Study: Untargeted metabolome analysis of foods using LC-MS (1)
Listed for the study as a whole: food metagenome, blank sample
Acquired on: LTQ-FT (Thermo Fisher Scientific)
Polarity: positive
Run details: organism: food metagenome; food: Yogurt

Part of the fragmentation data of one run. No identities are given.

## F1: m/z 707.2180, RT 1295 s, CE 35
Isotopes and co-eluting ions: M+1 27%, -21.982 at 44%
vs 60-100%: 365.2638. m 5-25%: 218.9487. w 0-5%: 526.7433, 556.6057, 506.3240, 262.1603, 654.7197, 688.5647, 689.1910, 464.3007.

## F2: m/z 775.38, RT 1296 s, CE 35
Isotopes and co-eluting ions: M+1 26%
vs 60-100%: 541.3350, 559.3918. s 25-60%: 739.0539. m 5-25%: 523.1390, 531.3404, 757.5630, 440.2939, 490.3652, 487.9443, 561.0493, 513.0042. w 0-5%: 497.3353, 375.2416, 357.1660.

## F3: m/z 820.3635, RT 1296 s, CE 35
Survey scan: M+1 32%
vs 60-100%: 457.2695. s 25-60%: 478.2336, 802.1035.

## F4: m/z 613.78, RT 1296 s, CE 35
vs 60-100%: 422.1926, 442.8473, 455.8194, 594.6411. s 25-60%: 451.4925, 249.2951, 432.9893. m 5-25%: 577.7286, 596.4323.

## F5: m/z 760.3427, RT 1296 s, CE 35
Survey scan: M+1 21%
vs 60-100%: 561.3879. s 25-60%: 584.3831, 671.4304. m 5-25%: 742.5014, 653.4167, 566.0449, 724.4984, 543.0755. w 0-5%: 513.3239, 496.3094, 588.6472, 314.3531, 477.2951, 564.2852.

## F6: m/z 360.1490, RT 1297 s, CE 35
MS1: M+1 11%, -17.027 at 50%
vs 60-100%: 342.9276. m 5-25%: 324.8700. w 0-5%: 339.3948, 353.9536, 180.9187, 340.8861, 303.8772, 185.0600, 311.0748.

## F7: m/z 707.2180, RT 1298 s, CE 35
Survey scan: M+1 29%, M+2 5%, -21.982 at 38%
vs 60-100%: 365.1788. w 0-5%: 599.6870, 556.8045, 517.3871, 688.3821, 374.3201, 689.1375, 608.8625, 660.6630.

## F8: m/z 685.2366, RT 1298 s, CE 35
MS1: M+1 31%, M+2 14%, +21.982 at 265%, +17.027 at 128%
vs 60-100%: 649.1448, 341.0590, 630.3335, 365.3481, 626.5193, 493.0682. s 25-60%: 638.7934.

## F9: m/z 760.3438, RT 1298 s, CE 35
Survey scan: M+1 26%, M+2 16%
vs 60-100%: 561.4526. s 25-60%: 671.4348. m 5-25%: 584.3271, 742.2743, 566.0798, 543.3619, 567.2460, 710.7629. w 0-5%: 380.1535, 549.1143, 609.5319, 653.2030, 548.2619, 398.2833.

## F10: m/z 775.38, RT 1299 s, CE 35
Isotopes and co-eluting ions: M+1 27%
vs 60-100%: 541.3447, 559.3075. m 5-25%: 739.1534, 523.3586, 561.2411, 757.3587, 531.0880, 514.1803, 638.7938, 490.3036, 513.1626. w 0-5%: 532.2906, 377.3475, 583.0245.

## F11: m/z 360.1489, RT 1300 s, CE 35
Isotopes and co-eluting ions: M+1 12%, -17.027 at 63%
vs 60-100%: 342.9383. m 5-25%: 324.8984, 306.8928, 270.9753, 213.1395, 288.1816. w 0-5%: 328.9043, 311.7085, 351.0070, 341.3296, 288.9313, 163.1547, 337.3274, 185.2258.

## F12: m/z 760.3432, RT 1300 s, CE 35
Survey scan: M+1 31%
vs 60-100%: 561.4064. s 25-60%: 584.3417. m 5-25%: 671.2854, 653.4387, 742.3218, 743.4442, 566.4195. w 0-5%: 314.2365, 460.1711, 513.0552, 385.2886, 477.3143, 520.1157, 366.3029.

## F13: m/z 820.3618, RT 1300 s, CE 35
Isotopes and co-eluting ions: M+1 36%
vs 60-100%: 547.4949. s 25-60%: 519.0321, 596.0803, 696.3609.

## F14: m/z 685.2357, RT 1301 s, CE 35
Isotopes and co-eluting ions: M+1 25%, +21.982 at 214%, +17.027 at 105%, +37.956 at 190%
vs 60-100%: 675.2833, 636.1437. s 25-60%: 566.1822, 365.1914, 508.1099. m 5-25%: 271.0937, 626.4531, 667.1531, 532.1562, 314.7636.

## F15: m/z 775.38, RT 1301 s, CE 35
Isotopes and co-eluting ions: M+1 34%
vs 60-100%: 541.3071, 559.2978. s 25-60%: 739.1384, 729.7006. m 5-25%: 513.2137, 428.4655, 561.4788, 523.5120, 727.5831, 442.4407, 558.6603, 346.3746. w 0-5%: 515.5250, 357.1923.

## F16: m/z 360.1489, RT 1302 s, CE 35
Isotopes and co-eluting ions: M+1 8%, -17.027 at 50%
vs 60-100%: 342.9966. m 5-25%: 325.1868, 288.0795, 350.8578, 342.3914. w 0-5%: 163.0453, 288.9634, 213.2248, 181.0617, 351.7319, 338.1745, 184.8934, 117.9008, 303.2430.

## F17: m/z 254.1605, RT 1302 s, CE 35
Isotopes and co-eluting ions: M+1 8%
vs 60-100%: 195.1282. s 25-60%: 196.1749, 238.1994, 237.1113, 194.0908. w 0-5%: 213.0879, 212.0966.

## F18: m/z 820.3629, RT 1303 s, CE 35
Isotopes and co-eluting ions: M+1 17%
vs 60-100%: 802.2450, 701.3701. m 5-25%: 466.3451, 657.6425.

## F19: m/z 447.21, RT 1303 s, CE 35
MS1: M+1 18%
vs 60-100%: 300.1437, 247.0730, 282.0537. s 25-60%: 429.1245, 148.0176, 437.7850, 201.0322. m 5-25%: 411.2751, 254.2104, 430.1452, 271.7640, 341.1457, 182.9266. w 0-5%: 413.9150.

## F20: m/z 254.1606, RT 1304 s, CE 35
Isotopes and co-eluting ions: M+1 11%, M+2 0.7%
vs 60-100%: 195.1488. s 25-60%: 194.1490, 237.1380, 196.0903. m 5-25%: 238.1356. w 0-5%: 212.1388, 220.0520, 221.1784, 213.1191.

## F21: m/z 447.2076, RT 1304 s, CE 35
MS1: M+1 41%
vs 60-100%: 300.1155. s 25-60%: 247.0985, 282.0740, 437.9842, 148.0037, 428.7944. m 5-25%: 200.9226, 429.4207, 411.1820, 339.9807, 254.0634, 423.1873. w 0-5%: 356.9850, 228.8143.

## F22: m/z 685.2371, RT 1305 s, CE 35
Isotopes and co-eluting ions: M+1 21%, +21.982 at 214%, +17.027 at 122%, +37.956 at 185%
vs 60-100%: 640.0844, 528.8141. s 25-60%: 626.6751. m 5-25%: 505.2548, 666.6031, 584.9080, 587.1205.

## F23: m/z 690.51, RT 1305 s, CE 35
vs 60-100%: 591.9354. s 25-60%: 644.2778, 401.2814, 383.3711.

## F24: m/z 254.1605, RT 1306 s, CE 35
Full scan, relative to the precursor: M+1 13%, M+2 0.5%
vs 60-100%: 195.0486, 196.1073. s 25-60%: 194.0921, 238.1339, 237.1857. w 0-5%: 220.2362, 212.1231, 221.0866, 213.0793, 185.2398.

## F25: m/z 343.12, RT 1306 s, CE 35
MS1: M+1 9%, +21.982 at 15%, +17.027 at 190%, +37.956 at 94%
vs 60-100%: 325.1111. s 25-60%: 327.4068, 324.3972. m 5-25%: 306.9925, 321.3558, 185.1841, 157.0751, 264.9914, 163.0577. w 0-5%: 281.9032, 298.1614, 247.0310, 129.0918, 307.8940.

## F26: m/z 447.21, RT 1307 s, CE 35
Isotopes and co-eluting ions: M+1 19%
vs 60-100%: 300.1789, 247.0846. s 25-60%: 148.0607, 282.0506, 429.2614, 411.0193. m 5-25%: 437.7530, 201.0454, 253.8275, 182.9027, 414.1354, 326.2108, 407.4542, 439.1263.

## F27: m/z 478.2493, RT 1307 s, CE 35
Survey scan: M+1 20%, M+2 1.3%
vs 60-100%: 462.2536. s 25-60%: 361.2128. m 5-25%: 359.1503, 360.2285. w 0-5%: 342.8214, 289.0695, 444.3926, 272.2265, 341.2317, 463.3522, 288.1520, 290.1414, 426.3238, 191.0403.

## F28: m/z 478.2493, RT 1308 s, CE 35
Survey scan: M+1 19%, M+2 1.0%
vs 60-100%: 460.2510. s 25-60%: 359.2018. m 5-25%: 288.1129, 270.1536. w 0-5%: 341.1268, 442.3249, 290.2060, 272.1035, 331.2086, 424.2463.

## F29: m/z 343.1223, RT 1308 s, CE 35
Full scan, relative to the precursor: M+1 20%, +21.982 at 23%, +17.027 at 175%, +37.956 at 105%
vs 60-100%: 324.8905, 327.0496. s 25-60%: 325.6738. m 5-25%: 157.0156, 184.9522, 327.8773, 321.9194, 103.8721, 269.1990, 303.8380, 323.8372. w 0-5%: 174.9924, 262.1502, 157.8448.

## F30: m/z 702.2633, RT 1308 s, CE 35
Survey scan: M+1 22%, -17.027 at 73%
vs 60-100%: 256.9940, 488.5062.

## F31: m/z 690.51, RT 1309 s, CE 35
vs 60-100%: 617.0481, 644.2051, 623.4903, 540.3167. s 25-60%: 550.2864, 672.6998. m 5-25%: 558.2662, 602.1867, 662.6910, 525.2393, 673.3090, 472.4634, 348.2214.

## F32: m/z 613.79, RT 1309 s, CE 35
vs 60-100%: 540.1327, 576.9468. s 25-60%: 435.3124, 433.2736, 551.9503. m 5-25%: 574.3368, 490.0259, 468.5508, 596.0298, 396.7930.

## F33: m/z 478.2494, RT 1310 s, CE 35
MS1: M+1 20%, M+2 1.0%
vs 60-100%: 460.3733. s 25-60%: 359.1376. m 5-25%: 288.1281, 270.1493. w 0-5%: 442.2675, 341.1403, 290.1779, 331.0447, 272.2492.

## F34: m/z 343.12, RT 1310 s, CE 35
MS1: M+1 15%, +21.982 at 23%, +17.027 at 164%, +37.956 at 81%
vs 60-100%: 327.1155, 325.0911. m 5-25%: 162.8533, 184.9108, 332.7393, 336.8610, 156.9888, 203.0525, 286.8699, 288.1667, 157.9279, 307.9351, 213.1572, 169.0966.

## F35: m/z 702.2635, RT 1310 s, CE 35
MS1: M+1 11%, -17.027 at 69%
vs 60-100%: 587.4871. m 5-25%: 495.2807, 598.5179, 685.4582, 606.1840, 435.3358. w 0-5%: 684.8011.

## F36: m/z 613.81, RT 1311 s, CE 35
vs 60-100%: 567.9831, 512.0436, 595.6227. s 25-60%: 513.9888, 578.4683. m 5-25%: 516.1364, 537.1468.

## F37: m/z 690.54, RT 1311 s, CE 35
vs 60-100%: 599.2509, 672.1164, 645.2406, 441.2286. s 25-60%: 498.0208, 602.3156, 585.9161. m 5-25%: 558.0231, 673.6229, 612.1053.

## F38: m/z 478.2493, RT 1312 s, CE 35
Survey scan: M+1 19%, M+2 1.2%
vs 60-100%: 460.2518. s 25-60%: 359.1432. m 5-25%: 288.1209, 270.1306. w 0-5%: 341.2051, 442.2324, 290.1642, 272.2243, 331.1962.

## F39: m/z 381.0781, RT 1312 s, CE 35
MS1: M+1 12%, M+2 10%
vs 60-100%: 371.7202. s 25-60%: 336.3154, 306.2366. m 5-25%: 200.0227, 268.0114, 358.2638, 340.6985, 339.0207, 335.0446, 308.3074, 202.9353, 218.9188, 172.8703, 264.9441.

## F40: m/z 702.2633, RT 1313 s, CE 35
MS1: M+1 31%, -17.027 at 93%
vs 60-100%: 587.7313, 510.2516. s 25-60%: 586.9995. m 5-25%: 665.9852, 684.7866, 664.1172, 348.1375, 508.8903.

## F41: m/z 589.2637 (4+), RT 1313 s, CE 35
vs 60-100%: 580.4958, 1993.8331, 576.2332. s 25-60%: 724.7684, 581.1625, 1992.3411, 1975.8557, 569.4435. m 5-25%: 1868.1130, 1970.2654, 1753.3293, 725.5855, 730.8790, 1987.6151.

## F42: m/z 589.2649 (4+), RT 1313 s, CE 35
vs 60-100%: 580.6154. s 25-60%: 576.2502, 1986.5255, 724.5113. m 5-25%: 569.1540, 725.1964, 718.7841, 1967.7343, 1933.8907, 1989.0081, 691.0022, 1973.8942, 730.4315, 625.1647.

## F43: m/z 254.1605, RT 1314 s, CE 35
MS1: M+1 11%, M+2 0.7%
vs 60-100%: 195.1579, 194.1031. s 25-60%: 237.1417. w 0-5%: 212.1997, 220.1847.

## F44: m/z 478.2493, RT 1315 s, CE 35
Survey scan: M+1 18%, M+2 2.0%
vs 60-100%: 461.3881. s 25-60%: 360.1355, 460.4050. m 5-25%: 359.1183. w 0-5%: 271.1983, 289.0874, 288.0110, 443.2679, 342.0931, 341.2458, 270.1091, 314.2022, 290.2215, 315.1004.

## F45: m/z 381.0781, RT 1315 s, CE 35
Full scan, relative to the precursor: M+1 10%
vs 60-100%: 363.0626, 336.1000, 371.8326. s 25-60%: 343.9460, 327.1506, 337.0306. m 5-25%: 199.9210, 376.4439, 353.2224, 268.1345, 364.3484, 344.8679, 339.6572, 372.8850.

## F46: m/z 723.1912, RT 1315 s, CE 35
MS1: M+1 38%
vs 60-100%: 381.2066, 625.2327, 614.5344, 658.4796, 218.9686, 694.1599, 691.2105. s 25-60%: 643.9933.

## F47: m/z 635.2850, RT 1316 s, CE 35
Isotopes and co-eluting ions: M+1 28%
vs 60-100%: 599.2320, 581.2980. s 25-60%: 617.3232, 516.3184. m 5-25%: 429.1740, 498.1953, 300.1035, 411.3669, 282.1351, 488.3818. w 0-5%: 318.2206, 401.2273, 480.0431, 245.1764.

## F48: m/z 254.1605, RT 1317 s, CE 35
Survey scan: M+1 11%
vs 60-100%: 195.0546, 194.0925. s 25-60%: 237.1565. m 5-25%: 220.0136. w 0-5%: 212.1445, 166.1130.

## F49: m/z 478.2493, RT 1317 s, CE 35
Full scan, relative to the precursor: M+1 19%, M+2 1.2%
vs 60-100%: 461.3028. s 25-60%: 360.1307. m 5-25%: 359.2074, 460.3691. w 0-5%: 271.1359, 443.3242, 289.1911, 342.2753, 270.1747, 332.2293, 470.1189.

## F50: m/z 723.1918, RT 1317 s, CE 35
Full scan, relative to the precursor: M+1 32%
vs 60-100%: 381.0556, 658.5098, 439.1475, 625.1849. s 25-60%: 531.3813. m 5-25%: 609.9562, 684.7769, 620.9986, 594.5301, 543.2385.

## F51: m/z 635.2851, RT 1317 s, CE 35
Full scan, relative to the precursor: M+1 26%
vs 60-100%: 599.3170, 581.3091, 617.3132, 516.2827. s 25-60%: 429.2035, 498.3199, 411.0203. m 5-25%: 282.0530, 336.1012, 300.0342, 589.7542, 488.3932, 480.4990, 316.1194.

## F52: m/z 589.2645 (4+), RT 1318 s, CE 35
vs 60-100%: 580.6437, 1982.3230. s 25-60%: 576.1683, 1909.0065, 724.9084, 1989.7384. m 5-25%: 1984.7452, 569.0407, 1958.9617, 718.7432, 700.0126, 1893.5242, 730.7538, 573.6591.

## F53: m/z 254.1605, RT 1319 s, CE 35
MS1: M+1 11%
vs 60-100%: 195.0653, 194.0902. s 25-60%: 237.0969. m 5-25%: 212.2282. w 0-5%: 220.1071, 209.2039.

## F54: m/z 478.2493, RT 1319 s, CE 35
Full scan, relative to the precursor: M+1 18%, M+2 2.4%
vs 60-100%: 461.2926. s 25-60%: 360.1900. m 5-25%: 359.2694, 460.5642, 443.2667. w 0-5%: 271.2411, 288.2238, 289.0457, 470.2052, 270.0957, 332.2994, 342.2774, 314.2820, 291.2361.

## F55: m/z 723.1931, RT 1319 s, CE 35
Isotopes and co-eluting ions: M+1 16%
vs 60-100%: 673.8151, 661.3661. s 25-60%: 679.6199, 381.0652, 532.3586, 622.8561, 649.8494, 608.3834.

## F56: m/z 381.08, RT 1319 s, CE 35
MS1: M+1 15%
vs 60-100%: 363.0020, 368.4433, 374.6519. s 25-60%: 336.2672, 322.0590. m 5-25%: 365.2370, 372.3070, 364.1489, 366.0698, 201.0814, 312.3374, 335.2610, 307.8378, 345.1874.

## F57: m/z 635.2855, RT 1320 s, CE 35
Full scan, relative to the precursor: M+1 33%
vs 60-100%: 599.3993. s 25-60%: 581.2597, 617.2142, 516.2999. m 5-25%: 429.0826, 282.0934, 498.3818, 470.4474, 479.9535, 300.0397, 435.2783, 409.2612, 411.2612, 399.0182.

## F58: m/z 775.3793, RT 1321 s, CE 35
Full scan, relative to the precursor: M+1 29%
vs 60-100%: 559.4189, 541.3481. s 25-60%: 523.3990. m 5-25%: 440.4246, 561.1589, 490.3453, 757.7394, 515.2474, 531.2999, 651.1203, 428.4703. w 0-5%: 656.5292, 325.8432, 711.4819.

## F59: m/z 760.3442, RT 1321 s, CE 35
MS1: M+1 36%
vs 60-100%: 561.3547. s 25-60%: 671.2527, 584.3371. m 5-25%: 653.2873, 742.3719, 724.3705, 566.3002, 543.3897, 567.1916. w 0-5%: 549.5455, 472.0314, 564.1693, 460.3564, 721.4103.

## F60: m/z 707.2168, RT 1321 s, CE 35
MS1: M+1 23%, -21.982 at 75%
vs 60-100%: 365.1786. m 5-25%: 690.6791, 617.2166.

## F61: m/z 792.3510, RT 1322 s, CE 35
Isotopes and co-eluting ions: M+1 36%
vs 60-100%: 465.2450, 774.2442. m 5-25%: 593.6981, 756.0882, 333.4064, 739.3803, 411.3766, 408.2812. w 0-5%: 592.8032, 688.0964, 526.5629, 774.9631, 403.1380, 575.4969.

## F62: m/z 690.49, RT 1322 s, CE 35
vs 60-100%: 672.9355. s 25-60%: 374.0906, 505.7429. m 5-25%: 530.5804, 438.1694, 401.4855, 417.3796, 597.3410, 427.2384, 672.2665.

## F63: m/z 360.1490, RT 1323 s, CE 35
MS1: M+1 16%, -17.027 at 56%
vs 60-100%: 342.9644. s 25-60%: 325.1406. m 5-25%: 342.3549, 324.3398, 297.0555, 147.8378, 306.3235, 316.0976. w 0-5%: 323.1465, 212.8708, 142.0544, 184.9211, 319.2324, 313.7785.

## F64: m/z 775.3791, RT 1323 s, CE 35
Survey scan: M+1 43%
vs 60-100%: 559.2681, 541.3796. s 25-60%: 523.2709. m 5-25%: 739.1396, 757.4971, 531.1000, 561.2253, 490.3777, 513.2580, 440.2415. w 0-5%: 373.3641, 496.4266, 428.2388, 367.1219.

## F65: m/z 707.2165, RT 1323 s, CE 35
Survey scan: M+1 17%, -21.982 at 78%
vs 60-100%: 365.2823. m 5-25%: 671.5182, 498.2551, 658.0344, 663.1697. w 0-5%: 598.6240, 533.2410, 587.1202, 556.7464, 261.1467, 519.3121.

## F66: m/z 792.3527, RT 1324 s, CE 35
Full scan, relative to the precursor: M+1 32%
vs 60-100%: 774.2453, 465.3177. s 25-60%: 627.3182, 593.4055. m 5-25%: 739.4141, 609.4344, 775.4379, 401.4842, 592.5343, 645.6459, 591.8914, 574.3394, 676.4772, 713.4612.

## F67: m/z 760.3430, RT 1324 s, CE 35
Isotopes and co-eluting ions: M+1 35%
vs 60-100%: 561.3521. s 25-60%: 671.3557. m 5-25%: 742.3669, 584.5080, 543.3220, 566.3683, 653.3630, 560.7065. w 0-5%: 296.3149, 496.0112, 567.4924, 358.3550, 353.1895, 384.2187.

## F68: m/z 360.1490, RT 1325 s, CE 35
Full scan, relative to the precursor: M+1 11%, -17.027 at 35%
vs 60-100%: 343.0818. m 5-25%: 342.3907, 324.9792, 213.1010, 324.2657. w 0-5%: 350.6729, 314.1758, 163.0647, 334.0929, 147.9132, 278.1683.

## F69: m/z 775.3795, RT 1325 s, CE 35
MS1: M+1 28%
vs 60-100%: 559.2962, 541.3108. s 25-60%: 561.4004. m 5-25%: 523.1595, 757.4572, 738.9572, 531.4817, 505.0426, 515.3293. w 0-5%: 373.0831, 217.2241, 345.1028, 638.6165, 513.2120.

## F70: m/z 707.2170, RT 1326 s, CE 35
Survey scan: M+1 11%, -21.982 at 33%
vs 60-100%: 365.1929. s 25-60%: 573.3050, 657.4084, 592.2358, 506.3644. m 5-25%: 470.4121.

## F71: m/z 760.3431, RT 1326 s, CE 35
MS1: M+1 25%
vs 60-100%: 561.3512. s 25-60%: 671.4196, 584.2728. m 5-25%: 727.4401, 589.3519, 653.4280. w 0-5%: 566.4733, 523.5893, 742.5095, 455.2156, 398.2553, 521.0351, 469.3524, 503.1517.

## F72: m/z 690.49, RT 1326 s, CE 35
vs 60-100%: 672.5164. s 25-60%: 515.4466, 644.8419, 600.2777, 397.1120, 673.6019, 383.3860, 510.1716. m 5-25%: 379.0018, 426.9772.

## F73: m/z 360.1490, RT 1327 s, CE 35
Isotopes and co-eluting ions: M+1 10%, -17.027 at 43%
vs 60-100%: 343.0705. m 5-25%: 324.9695, 212.8924, 162.9962, 288.9625, 350.7879. w 0-5%: 315.3492, 185.0711, 180.7960, 297.7644, 313.9251, 351.9308, 318.9782, 270.7033.

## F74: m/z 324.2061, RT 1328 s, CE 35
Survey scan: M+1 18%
vs 60-100%: 268.1404. w 0-5%: 212.1093.

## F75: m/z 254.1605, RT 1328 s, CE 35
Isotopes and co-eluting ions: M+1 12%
vs 60-100%: 195.0879. s 25-60%: 196.0849, 194.1067, 237.0858, 238.2153. w 0-5%: 212.1940, 220.1672, 221.0701, 213.2025, 209.1222.

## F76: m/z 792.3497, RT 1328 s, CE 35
vs 60-100%: 465.2797, 774.3541. m 5-25%: 575.3010, 593.4059, 627.3890, 739.2689, 592.1689, 775.3221, 756.5816, 447.1782, 610.2431. w 0-5%: 491.5962, 710.3986, 556.3460.

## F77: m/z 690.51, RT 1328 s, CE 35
vs 60-100%: 429.1727, 558.3884, 672.4811. s 25-60%: 669.9578.

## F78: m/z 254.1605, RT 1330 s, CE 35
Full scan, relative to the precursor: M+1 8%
vs 60-100%: 195.0933, 196.1341. s 25-60%: 194.0939, 238.1590, 237.1382. w 0-5%: 212.0390, 220.1613, 213.1517, 221.2198, 166.0137, 209.1660, 185.1280.

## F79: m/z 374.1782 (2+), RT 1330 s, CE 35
vs 60-100%: 503.3456. s 25-60%: 245.0707, 365.2822. m 5-25%: 390.3179, 356.3789, 217.0875, 504.4592, 262.2208. w 0-5%: 365.9634, 358.2054, 551.8022, 325.0414, 226.9255, 340.0878.

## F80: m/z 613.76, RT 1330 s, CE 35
vs 60-100%: 495.3138, 433.1756, 442.1501. s 25-60%: 584.0887, 287.0936. m 5-25%: 416.4092.

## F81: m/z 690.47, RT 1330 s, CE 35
vs 60-100%: 330.4115. s 25-60%: 653.9042, 606.8224, 574.1403, 498.3321. m 5-25%: 655.3032, 651.4520, 518.3936, 671.8799, 410.3854, 625.6956, 515.8868.

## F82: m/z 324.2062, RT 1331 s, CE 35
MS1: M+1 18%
vs 60-100%: 268.1973. w 0-5%: 212.0304, 306.0428.

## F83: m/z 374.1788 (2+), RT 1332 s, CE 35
vs 60-100%: 503.4106. s 25-60%: 245.0005, 365.8025, 217.0529. m 5-25%: 365.1960, 390.3398, 262.3507, 504.4525, 356.7986, 313.0650, 347.2067, 358.1424, 322.0683, 391.4520.

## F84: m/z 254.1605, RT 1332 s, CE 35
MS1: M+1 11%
vs 60-100%: 195.0786, 196.1376. s 25-60%: 238.1151, 194.1359, 237.1410. m 5-25%: 221.0037. w 0-5%: 212.1398, 220.0451, 213.2081, 219.0756.

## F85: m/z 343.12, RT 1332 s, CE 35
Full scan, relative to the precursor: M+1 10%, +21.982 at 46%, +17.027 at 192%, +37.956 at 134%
vs 60-100%: 326.9850, 324.8724. m 5-25%: 185.0280, 334.8880, 157.0141, 203.0027, 103.8830, 184.0721. w 0-5%: 273.3166, 307.1267, 162.8186, 175.1710, 288.8389, 293.0711.

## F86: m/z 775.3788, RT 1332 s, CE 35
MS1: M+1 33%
vs 60-100%: 559.3118, 541.2966. s 25-60%: 542.3940, 560.4196. m 5-25%: 562.1080, 531.3351, 757.5385, 739.9666, 514.1363, 490.2990, 523.2967, 561.3956. w 0-5%: 689.5197, 257.9525.

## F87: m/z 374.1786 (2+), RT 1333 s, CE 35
vs 60-100%: 503.3643. s 25-60%: 245.0179, 365.3537. m 5-25%: 390.3214, 356.4262, 217.0500, 504.4688, 358.2093, 262.1657, 357.5766. w 0-5%: 486.1406, 340.1629, 367.6688, 583.1385.

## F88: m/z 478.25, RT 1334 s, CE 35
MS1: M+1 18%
vs 60-100%: 460.2618. s 25-60%: 359.2673. m 5-25%: 288.0284. w 0-5%: 270.1326, 437.1486, 442.3921, 341.0198, 290.1024, 331.3856, 392.9372, 446.1251, 432.8053.

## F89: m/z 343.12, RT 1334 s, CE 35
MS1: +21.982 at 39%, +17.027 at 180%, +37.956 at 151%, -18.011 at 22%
vs 60-100%: 324.9011, 327.1296. s 25-60%: 316.1525, 334.9789. m 5-25%: 184.9254, 162.8652, 203.0363, 320.7837, 282.7886, 253.2038, 312.0963, 217.0895, 306.8067, 175.0485.

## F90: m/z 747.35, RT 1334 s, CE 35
vs 60-100%: 632.5494, 729.3678, 503.6162. s 25-60%: 730.3593, 517.3497. m 5-25%: 614.5197, 601.3080, 358.0682, 619.4392, 712.0439, 576.4349, 255.9684, 471.7158, 583.6329.

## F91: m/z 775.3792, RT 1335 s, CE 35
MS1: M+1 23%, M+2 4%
vs 60-100%: 559.4158, 560.3076, 541.3166. s 25-60%: 542.3338. m 5-25%: 561.3395, 524.4053, 531.5378, 562.3078, 758.4301, 345.3672, 658.3463, 256.3092, 409.9683, 638.5395.
